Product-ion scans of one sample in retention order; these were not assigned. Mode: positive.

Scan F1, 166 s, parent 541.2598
```
[86.0596]=8
[104.0723]=7
[184.0496]=25
[185.0539]=5
[269.1216]=5
[278.1745]=23
[379.2009]=6
[401.1323]=9
[539.2524]=9
[541.2573]=100
```

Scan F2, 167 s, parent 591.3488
```
[184.0484]=3
[233.1134]=11
[234.1164]=2
[278.1750]=100
[279.1782]=22
[280.1807]=3
```

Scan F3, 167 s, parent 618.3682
```
[184.0495]=31
[278.1748]=76
[279.1796]=17
[393.9653]=16
[415.9660]=14
[455.9812]=15
[475.9895]=20
[477.9837]=27
[540.0035]=100
[558.0135]=34
```

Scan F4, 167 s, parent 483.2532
```
[131.0561]=60
[133.0708]=48
[143.0576]=43
[145.0727]=100
[157.0741]=38
[159.0902]=26
[169.0759]=35
[211.1262]=39
[229.1395]=45
[321.1922]=52
```

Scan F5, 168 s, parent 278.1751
```
[91.0180]=47
[105.0359]=48
[117.0375]=65
[155.0585]=45
[179.0608]=33
[191.0628]=100
[203.0635]=34
[205.0786]=47
[218.0883]=63
[233.1134]=52
```

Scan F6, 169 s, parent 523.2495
```
[133.0716]=3
[137.0310]=4
[184.0497]=35
[185.0173]=3
[277.1647]=4
[331.0888]=5
[351.2083]=4
[361.1868]=3
[521.2327]=6
[523.2482]=100
```

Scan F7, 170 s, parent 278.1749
```
[91.0180]=52
[105.0357]=68
[117.0377]=67
[179.0607]=47
[191.0621]=100
[203.0640]=56
[204.0711]=46
[205.0790]=69
[218.0903]=76
[233.1138]=51
```

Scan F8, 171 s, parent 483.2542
```
[119.0530]=36
[131.0550]=58
[133.0716]=53
[145.0725]=54
[147.0894]=48
[203.1588]=34
[211.1273]=33
[213.1428]=60
[229.1394]=39
[231.1549]=100
```

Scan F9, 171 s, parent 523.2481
```
[104.0722]=7
[133.0696]=6
[184.0495]=39
[213.1431]=7
[231.1536]=9
[249.1642]=13
[277.1672]=15
[351.2094]=8
[521.2325]=15
[523.2487]=100
```

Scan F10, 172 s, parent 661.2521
```
[559.2173]=25
[560.2185]=13
[561.2169]=5
[587.2138]=8
[588.2158]=5
[619.2405]=100
[620.2421]=49
[621.2415]=27
[622.2428]=6
[661.2531]=22
```

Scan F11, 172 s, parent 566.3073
```
[86.0587]=8
[104.0724]=26
[105.0760]=3
[124.9700]=7
[184.0497]=100
[185.0537]=6
[258.0926]=3
[535.2835]=2
[548.2930]=5
[566.3085]=20
```

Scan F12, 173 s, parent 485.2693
```
[133.0710]=36
[135.0867]=30
[145.0732]=24
[147.0892]=42
[157.0736]=27
[171.0927]=24
[189.1411]=30
[203.1590]=29
[213.1429]=58
[231.1557]=100
```

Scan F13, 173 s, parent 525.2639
```
[86.0587]=2
[104.0718]=4
[159.0547]=3
[184.0490]=28
[185.0529]=2
[331.0945]=4
[361.1862]=4
[441.1638]=4
[523.2479]=45
[525.2642]=100
```

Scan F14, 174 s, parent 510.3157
```
[86.0594]=4
[104.0733]=16
[124.9683]=7
[184.0497]=100
[185.0522]=7
[474.2925]=3
[492.3059]=10
[493.3074]=4
```

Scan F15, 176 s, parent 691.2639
```
[513.1748]=10
[600.2194]=8
[601.2299]=6
[659.2365]=9
[660.2444]=21
[661.2443]=10
[662.2465]=7
[673.2552]=9
[689.3346]=6
[691.2648]=100
```

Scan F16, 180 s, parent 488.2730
```
[86.0594]=6
[104.0728]=18
[124.9687]=10
[184.0497]=100
[185.0531]=6
[305.1971]=2
[470.2625]=3
[488.2724]=8
```

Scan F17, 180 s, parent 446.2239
```
[91.0180]=15
[105.0363]=15
[109.0675]=11
[119.0526]=12
[133.0719]=27
[184.0499]=17
[216.0462]=10
[274.2016]=23
[305.1979]=100
[306.1997]=32
```

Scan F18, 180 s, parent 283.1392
```
[83.0473]=28
[107.0509]=38
[125.0650]=72
[139.0456]=78
[141.0253]=39
[145.0724]=24
[149.0310]=100
[151.0827]=16
[165.0645]=20
[181.0976]=45
```

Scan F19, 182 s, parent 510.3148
```
[86.0607]=6
[104.0728]=19
[124.9687]=15
[135.0863]=4
[146.9546]=16
[184.0495]=100
[185.0516]=5
[258.0938]=4
[307.2118]=14
[453.1980]=11
```

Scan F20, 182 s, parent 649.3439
```
[135.0876]=26
[145.0210]=21
[149.1054]=31
[163.0336]=23
[184.0492]=26
[205.1749]=20
[215.1588]=59
[233.1710]=100
[234.1736]=20
[325.2249]=23
```

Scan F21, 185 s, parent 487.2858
```
[86.0594]=6
[104.0728]=22
[119.0535]=5
[124.9688]=11
[133.0715]=9
[147.0885]=8
[171.0918]=5
[184.0498]=100
[213.1433]=7
[231.1553]=7
```

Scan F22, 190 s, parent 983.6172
```
[104.0726]=15
[184.0498]=33
[233.1709]=11
[264.1252]=8
[325.2283]=7
[492.3044]=100
[493.3096]=47
[494.3090]=11
[498.7759]=7
[509.2601]=7
```

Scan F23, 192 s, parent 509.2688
```
[86.0592]=1
[124.9698]=1
[135.0880]=1
[184.0498]=26
[185.0182]=1
[185.0532]=3
[186.0528]=1
[305.1082]=1
[347.2066]=1
[509.2686]=100
```

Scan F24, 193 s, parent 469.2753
```
[81.0316]=5
[104.0741]=25
[111.0474]=4
[119.0522]=4
[124.9721]=9
[184.0501]=100
[185.0533]=8
[236.1262]=5
[285.2281]=10
[427.1690]=3
```

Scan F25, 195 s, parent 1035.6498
```
[104.0729]=20
[184.0499]=61
[476.3115]=5
[494.3209]=100
[495.3238]=22
[524.3089]=5
[542.3227]=65
[543.3251]=21
[544.3387]=11
[1035.6512]=10
```

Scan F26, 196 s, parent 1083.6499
```
[104.0727]=15
[184.0494]=55
[494.3205]=100
[495.3250]=43
[516.3052]=16
[517.3084]=8
[533.2401]=5
[542.3223]=11
[544.3334]=15
[592.3577]=5
```

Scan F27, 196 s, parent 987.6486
```
[104.0729]=14
[184.0497]=36
[476.3085]=6
[494.3203]=100
[495.3246]=29
[496.3283]=5
[987.6434]=4
```

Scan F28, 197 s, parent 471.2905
```
[81.0317]=34
[84.9918]=34
[95.0507]=53
[109.0690]=35
[119.0542]=34
[127.0092]=31
[135.0857]=45
[149.1057]=31
[184.0477]=74
[309.2297]=100
```

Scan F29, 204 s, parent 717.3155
```
[184.0499]=70
[281.1151]=80
[580.2678]=44
[581.2670]=24
[607.2534]=26
[635.2507]=100
[636.2542]=42
[667.2745]=34
[685.2866]=40
[717.3162]=34
```

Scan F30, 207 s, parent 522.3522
```
[86.0591]=6
[104.0728]=23
[124.9686]=7
[184.0497]=100
[185.0526]=6
[258.0933]=2
[339.2775]=4
[504.3401]=3
[522.3527]=10
```

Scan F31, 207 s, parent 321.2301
```
[109.0308]=11
[109.0674]=10
[119.0553]=12
[121.0692]=11
[133.0723]=18
[135.0506]=38
[137.0663]=13
[147.0889]=11
[151.0837]=100
[321.2304]=69
```

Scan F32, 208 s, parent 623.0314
```
[184.0492]=36
[393.9617]=22
[415.9660]=18
[455.9826]=24
[475.9898]=26
[477.9848]=46
[540.0026]=100
[558.0145]=34
[621.4199]=29
[623.0327]=94
```

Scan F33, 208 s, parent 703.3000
```
[109.0673]=22
[145.0749]=7
[147.0515]=9
[149.0684]=100
[150.0724]=10
[159.0519]=8
[184.0497]=59
[245.1336]=7
[613.1967]=7
[671.2648]=8
```

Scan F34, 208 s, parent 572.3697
```
[86.0589]=7
[104.0732]=19
[124.9685]=6
[184.0494]=100
[185.0524]=7
[258.0938]=4
[311.2448]=41
[312.2487]=7
[554.3624]=4
[572.3665]=10
```

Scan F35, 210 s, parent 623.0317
```
[393.9643]=21
[413.9682]=11
[415.9656]=13
[455.9809]=18
[475.9896]=17
[477.9846]=39
[540.0030]=76
[541.0093]=11
[558.0159]=38
[623.0319]=100
```

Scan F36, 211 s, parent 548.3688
```
[86.0592]=7
[104.0729]=15
[124.9680]=4
[184.0500]=100
[185.0516]=4
[211.1863]=5
[285.2262]=5
[325.2214]=9
[530.3626]=4
[548.3701]=14
```

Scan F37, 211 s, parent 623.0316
```
[184.0506]=20
[393.9621]=19
[413.9690]=12
[455.9809]=19
[475.9904]=23
[477.9837]=36
[540.0021]=93
[541.0087]=13
[558.0133]=31
[623.0320]=100
```

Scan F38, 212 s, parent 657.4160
```
[109.0677]=61
[121.0699]=21
[145.0736]=24
[147.0519]=50
[149.0675]=100
[184.0490]=43
[197.1093]=26
[215.1210]=43
[225.1086]=26
[427.2580]=21
```

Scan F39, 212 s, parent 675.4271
```
[109.0680]=25
[149.0682]=29
[184.0497]=27
[404.1888]=32
[492.2076]=21
[549.2092]=26
[581.2389]=47
[613.2648]=40
[641.2615]=100
[642.2650]=39
```

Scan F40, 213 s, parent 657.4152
```
[109.0674]=100
[121.0689]=24
[147.0525]=37
[149.0676]=100
[184.0491]=73
[215.1224]=34
[225.1082]=24
[293.1765]=27
[427.2549]=22
[555.2595]=25
```

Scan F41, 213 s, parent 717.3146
```
[184.0499]=90
[580.2654]=100
[581.2694]=53
[582.2673]=14
[607.2534]=18
[625.2653]=23
[635.2482]=21
[667.2777]=31
[668.2789]=25
[685.2851]=34
```

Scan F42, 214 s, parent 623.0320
```
[393.9636]=22
[415.9661]=16
[475.9862]=24
[477.9846]=32
[540.0038]=82
[541.0079]=16
[544.2029]=33
[558.0160]=37
[576.2289]=27
[623.0323]=100
```

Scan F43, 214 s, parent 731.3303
```
[548.2359]=18
[579.2592]=20
[580.2662]=78
[581.2680]=35
[607.2517]=20
[635.2496]=100
[636.2554]=45
[667.2771]=48
[668.2803]=24
[731.3337]=32
```

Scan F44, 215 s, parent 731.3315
```
[184.0495]=22
[548.2383]=21
[579.2571]=22
[580.2640]=68
[581.2706]=29
[635.2513]=100
[636.2540]=62
[667.2773]=58
[668.2834]=22
[731.3329]=22
```

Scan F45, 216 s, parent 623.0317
```
[351.9489]=9
[393.9620]=20
[413.9699]=14
[415.9646]=16
[455.9825]=18
[475.9891]=22
[477.9841]=29
[540.0033]=100
[558.0151]=34
[623.0317]=91
```

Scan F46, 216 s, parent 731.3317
```
[516.2099]=14
[575.2275]=20
[579.2609]=14
[580.2657]=37
[581.2679]=14
[607.2534]=17
[635.2505]=100
[636.2543]=48
[667.2800]=30
[668.2803]=13
```

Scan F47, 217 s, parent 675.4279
```
[109.0679]=19
[121.0687]=7
[147.0513]=6
[149.0679]=10
[157.0747]=6
[184.0499]=100
[185.0540]=6
[476.1765]=7
[573.2280]=8
[581.2385]=6
```

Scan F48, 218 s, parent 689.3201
```
[184.0498]=100
[440.1555]=17
[577.2424]=15
[591.2595]=68
[592.2623]=30
[593.2425]=17
[593.2599]=20
[594.2482]=17
[619.2548]=68
[669.2905]=18
```

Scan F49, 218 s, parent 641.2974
```
[547.2658]=37
[549.2448]=31
[550.2550]=52
[579.2896]=16
[591.2595]=44
[592.2631]=18
[605.2769]=34
[623.2858]=100
[624.2894]=40
[639.2813]=18
```

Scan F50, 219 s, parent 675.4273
```
[109.0680]=15
[145.0735]=4
[149.0679]=12
[157.0750]=4
[171.0919]=3
[184.0499]=100
[185.0531]=6
[215.1241]=4
[641.2584]=5
[673.2874]=5
```

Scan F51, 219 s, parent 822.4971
```
[124.9699]=2
[177.0881]=2
[184.0498]=100
[185.0541]=6
[277.1616]=4
[307.2174]=5
[822.4898]=4
```

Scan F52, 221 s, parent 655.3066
```
[149.0682]=17
[293.1130]=27
[311.1265]=16
[577.2062]=20
[587.2239]=22
[592.2262]=19
[607.2538]=81
[608.2507]=25
[609.2671]=17
[655.3115]=100
```

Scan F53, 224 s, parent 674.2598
```
[513.1740]=11
[514.1757]=4
[557.2379]=6
[558.2402]=3
[600.2213]=6
[601.2238]=3
[615.2452]=100
[616.2477]=53
[617.2460]=27
[618.2475]=6
```

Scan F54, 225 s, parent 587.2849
```
[346.1795]=100
[347.1820]=31
[390.1745]=48
[485.1946]=46
[511.2008]=24
[513.1918]=28
[529.1760]=21
[543.2984]=32
[545.2124]=24
[557.2172]=33
```

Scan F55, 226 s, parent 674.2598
```
[184.0503]=5
[513.1718]=8
[587.2490]=13
[588.2560]=9
[600.2193]=6
[615.2449]=100
[616.2479]=47
[617.2476]=23
[629.2592]=6
[671.3032]=6
```

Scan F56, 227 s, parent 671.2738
```
[513.1727]=11
[587.2386]=11
[589.2488]=6
[600.2172]=7
[615.2444]=100
[616.2477]=35
[617.2466]=6
[629.2567]=7
[639.2793]=10
[669.1984]=5
```

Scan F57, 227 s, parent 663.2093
```
[109.0680]=100
[135.0507]=35
[147.0533]=42
[149.0675]=35
[157.0748]=41
[161.0693]=38
[213.1060]=34
[516.2122]=78
[576.2000]=56
[663.2092]=39
```

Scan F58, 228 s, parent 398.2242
```
[148.9954]=100
[149.9988]=8
[239.0752]=11
[240.0833]=49
[241.0870]=8
[252.0482]=9
[266.0652]=21
[267.0718]=16
[268.0810]=29
[398.2236]=39
```

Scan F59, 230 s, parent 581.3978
```
[109.0673]=90
[119.0533]=58
[157.0745]=64
[173.1079]=42
[183.0923]=56
[185.1089]=48
[209.1123]=59
[475.2060]=90
[549.2462]=100
[579.2588]=90
```

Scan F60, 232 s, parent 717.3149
```
[184.0494]=32
[555.2593]=16
[597.2706]=24
[598.2757]=34
[625.2657]=25
[656.2872]=17
[685.2853]=35
[699.3065]=48
[700.3081]=19
[717.3154]=100
```

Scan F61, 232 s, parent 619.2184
```
[184.0495]=19
[317.1018]=25
[472.2217]=100
[473.2223]=32
[497.1930]=23
[498.2007]=32
[532.2083]=62
[533.2114]=25
[540.0023]=24
[619.2195]=42
```

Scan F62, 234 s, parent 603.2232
```
[498.1995]=77
[499.2051]=86
[500.2146]=33
[527.2061]=100
[528.2074]=36
[531.2346]=41
[543.1977]=22
[559.2297]=42
[591.2595]=40
[603.2243]=92
```

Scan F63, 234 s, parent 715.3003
```
[177.0874]=24
[184.0497]=23
[581.2449]=19
[596.2629]=54
[597.2690]=32
[623.2480]=19
[655.2715]=23
[683.3098]=100
[684.3098]=46
[715.3006]=82
```

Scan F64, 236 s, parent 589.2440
```
[460.2211]=12
[485.2288]=8
[505.2203]=9
[514.2324]=8
[529.2193]=12
[530.2264]=11
[531.2346]=9
[533.2516]=100
[534.2545]=9
[589.2433]=97
```

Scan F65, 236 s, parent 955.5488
```
[555.1852]=44
[572.1895]=45
[573.1944]=37
[627.2097]=67
[628.2095]=31
[645.2206]=100
[646.2217]=54
[647.2211]=28
[677.2458]=44
[678.2482]=24
```

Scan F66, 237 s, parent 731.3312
```
[597.2715]=25
[598.2751]=15
[613.3016]=15
[656.2866]=14
[657.2911]=21
[667.2759]=17
[671.3068]=13
[699.3037]=65
[700.3092]=28
[731.3320]=100
```

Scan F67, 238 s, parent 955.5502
```
[555.1857]=28
[572.1873]=48
[573.1936]=31
[627.2103]=58
[628.2142]=28
[645.2209]=100
[646.2250]=57
[647.2244]=22
[677.2468]=47
[953.5303]=27
```

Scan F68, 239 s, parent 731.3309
```
[589.4254]=30
[597.2686]=34
[598.2733]=19
[612.2938]=16
[656.2861]=20
[657.2902]=25
[667.2780]=16
[699.3048]=100
[700.3084]=47
[731.3312]=64
```

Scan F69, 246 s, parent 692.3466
```
[546.2847]=5
[604.2896]=2
[605.3342]=4
[618.3029]=3
[633.3318]=100
[634.3340]=39
[635.3361]=11
[636.3437]=3
[673.2982]=3
[692.3452]=27
```

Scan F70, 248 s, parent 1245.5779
```
[545.2502]=3
[605.2737]=15
[606.2802]=7
[607.2837]=2
[623.2869]=100
[624.2900]=39
[625.2930]=10
```

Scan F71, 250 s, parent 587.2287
```
[455.2173]=6
[483.2142]=16
[484.2167]=11
[511.2096]=21
[512.2176]=7
[527.2049]=13
[528.2035]=6
[543.2352]=14
[544.2402]=6
[587.2279]=100
```

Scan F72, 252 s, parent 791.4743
```
[91.0204]=2
[146.9541]=2
[184.0487]=28
[305.1909]=3
[467.2550]=3
[489.2409]=20
[490.2421]=9
[543.2897]=11
[613.4252]=6
[791.4740]=100
```

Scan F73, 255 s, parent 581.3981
```
[119.0528]=53
[145.0736]=54
[151.0481]=53
[157.0745]=77
[165.0652]=95
[183.0936]=54
[207.1142]=52
[221.1328]=70
[489.3327]=100
[581.3990]=82
```

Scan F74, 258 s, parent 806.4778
```
[120.9344]=30
[163.9820]=39
[184.0498]=27
[643.4747]=13
[644.4777]=13
[665.4558]=100
[666.4603]=48
[667.4642]=13
[763.4348]=29
[806.4777]=37
```

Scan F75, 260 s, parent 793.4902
```
[127.0099]=1
[135.0854]=2
[184.0516]=4
[307.2143]=1
[469.2737]=1
[491.2598]=22
[492.2582]=6
[543.2919]=12
[544.2948]=4
[793.4920]=100
```

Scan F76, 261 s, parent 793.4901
```
[127.0081]=1
[184.0494]=12
[307.2126]=2
[308.2181]=1
[491.2569]=23
[492.2587]=7
[493.2650]=1
[543.2903]=10
[544.2939]=4
[793.4904]=100
```

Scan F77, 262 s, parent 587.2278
```
[455.2151]=6
[483.2113]=18
[484.2146]=11
[496.1828]=7
[511.2101]=15
[512.2161]=8
[527.2019]=14
[543.2372]=9
[544.2401]=8
[587.2271]=100
```

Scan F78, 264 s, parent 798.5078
```
[86.0582]=8
[146.9535]=66
[184.0496]=100
[593.4557]=17
[615.4373]=80
[616.4395]=39
[617.4464]=8
[739.4318]=35
[740.4355]=14
[798.5087]=34
```

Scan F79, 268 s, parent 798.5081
```
[86.0591]=8
[146.9534]=63
[184.0500]=33
[593.4559]=15
[615.4381]=100
[616.4413]=44
[617.4430]=9
[739.4330]=49
[740.4365]=16
[798.5088]=47
```

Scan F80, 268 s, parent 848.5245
```
[86.0588]=7
[146.9538]=32
[184.0492]=8
[643.4731]=16
[665.4567]=100
[666.4608]=55
[667.4688]=12
[789.4519]=45
[790.4504]=23
[848.5236]=32
```

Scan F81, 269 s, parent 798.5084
```
[146.9532]=12
[184.0497]=100
[493.2723]=4
[593.4537]=4
[615.4395]=21
[616.4409]=8
[739.4358]=8
[795.5043]=23
[796.5084]=15
[798.5074]=11
```

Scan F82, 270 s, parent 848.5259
```
[146.9539]=56
[184.0514]=19
[487.2169]=10
[665.4555]=100
[666.4579]=47
[789.4476]=37
[790.4552]=19
[845.5269]=18
[846.5255]=17
[848.5284]=43
```

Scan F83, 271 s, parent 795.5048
```
[146.9532]=3
[184.0491]=5
[491.2572]=3
[493.2719]=22
[494.2762]=5
[543.2873]=10
[615.4374]=6
[616.4445]=3
[739.4340]=4
[795.5051]=100
```

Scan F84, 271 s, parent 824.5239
```
[146.9530]=35
[184.0498]=100
[185.0526]=6
[619.4701]=10
[641.4534]=52
[642.4572]=22
[765.4487]=25
[766.4504]=11
[821.6025]=8
[824.5219]=26
```

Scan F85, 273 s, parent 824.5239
```
[146.9535]=40
[184.0496]=100
[185.0518]=7
[619.4738]=8
[641.4532]=67
[642.4556]=29
[643.4583]=7
[765.4498]=28
[766.4507]=12
[824.5260]=26
```

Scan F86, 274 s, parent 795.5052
```
[146.9543]=10
[184.0495]=20
[493.2724]=28
[494.2768]=9
[543.2914]=10
[615.4384]=19
[616.4484]=5
[739.4331]=8
[740.4346]=5
[795.5065]=100
```

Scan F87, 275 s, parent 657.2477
```
[579.2137]=36
[594.2586]=17
[607.2108]=19
[607.2855]=14
[639.2374]=37
[640.2433]=16
[641.2375]=16
[654.2823]=100
[655.2836]=45
[657.2480]=18
```

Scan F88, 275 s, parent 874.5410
```
[146.9537]=34
[164.9666]=6
[669.4930]=10
[691.4711]=100
[692.4723]=44
[693.4744]=11
[815.4685]=43
[816.4675]=26
[817.4670]=6
[874.5405]=42
```

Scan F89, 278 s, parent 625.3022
```
[463.2057]=17
[491.2038]=24
[551.2636]=100
[552.2679]=30
[578.2503]=44
[579.2534]=16
[593.2750]=14
[622.0297]=54
[623.0310]=15
[625.3021]=84
```

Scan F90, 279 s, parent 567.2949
```
[135.0856]=9
[149.1038]=7
[219.1891]=7
[311.2457]=100
[312.2480]=30
[313.2498]=7
[535.2667]=11
[547.4722]=17
[548.4710]=9
[567.2971]=74
```

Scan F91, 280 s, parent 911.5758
```
[311.2410]=1
[312.2436]=1
[593.2775]=1
[609.2732]=1
[657.3480]=14
[658.3521]=3
[659.3648]=1
[749.5191]=3
[750.5339]=1
[911.5768]=100
```

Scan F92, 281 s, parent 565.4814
```
[109.0682]=7
[135.0871]=14
[163.1224]=6
[219.1936]=5
[237.2023]=7
[311.2440]=100
[312.2494]=20
[313.2534]=6
[547.4686]=12
[548.4734]=6
```

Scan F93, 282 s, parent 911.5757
```
[311.2427]=2
[593.2839]=2
[655.3342]=5
[657.3488]=6
[658.3527]=2
[659.3657]=2
[660.3679]=2
[749.5220]=2
[824.5308]=4
[911.5741]=100
```

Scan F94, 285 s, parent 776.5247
```
[146.9535]=6
[184.0497]=100
[185.0544]=8
[311.2474]=14
[312.2489]=4
[591.4377]=15
[592.4412]=4
[715.4378]=4
[774.5133]=8
[776.5283]=3
```

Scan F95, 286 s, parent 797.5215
```
[146.9532]=2
[184.0501]=40
[311.2458]=4
[495.2874]=24
[496.2931]=6
[543.2877]=8
[544.2903]=2
[545.2945]=1
[615.4418]=2
[797.5212]=100
```

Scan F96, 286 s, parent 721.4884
```
[184.0495]=65
[439.1933]=6
[469.2692]=13
[470.2827]=6
[493.2737]=25
[495.2603]=26
[551.3238]=25
[607.3913]=11
[663.4505]=13
[721.4863]=100
```

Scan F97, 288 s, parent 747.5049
```
[124.9687]=2
[146.9530]=3
[184.0498]=100
[493.2769]=5
[495.2890]=5
[565.4181]=5
[747.5065]=31
```

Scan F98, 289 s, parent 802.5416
```
[86.0594]=11
[146.9541]=69
[184.0496]=100
[595.4701]=16
[617.4544]=92
[618.4598]=42
[741.4490]=40
[742.4507]=18
[800.5247]=47
[802.5369]=11
```

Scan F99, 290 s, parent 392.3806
```
[128.1126]=7
[130.1294]=34
[156.1115]=14
[198.1634]=8
[212.1794]=7
[226.1952]=9
[240.2139]=12
[268.2436]=6
[296.2793]=6
[392.3810]=100
```

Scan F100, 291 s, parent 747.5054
```
[124.9677]=1
[184.0497]=63
[309.2271]=2
[311.2417]=2
[493.2714]=22
[494.2811]=6
[495.2885]=10
[496.2960]=2
[565.4250]=2
[747.5059]=100
```

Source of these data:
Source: Pseudo-nitzschia multistriata
Mass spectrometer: impact HD
This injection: material: cells (endometabolome)
Study: Pseudo-nitzschia multistriata
Keywords: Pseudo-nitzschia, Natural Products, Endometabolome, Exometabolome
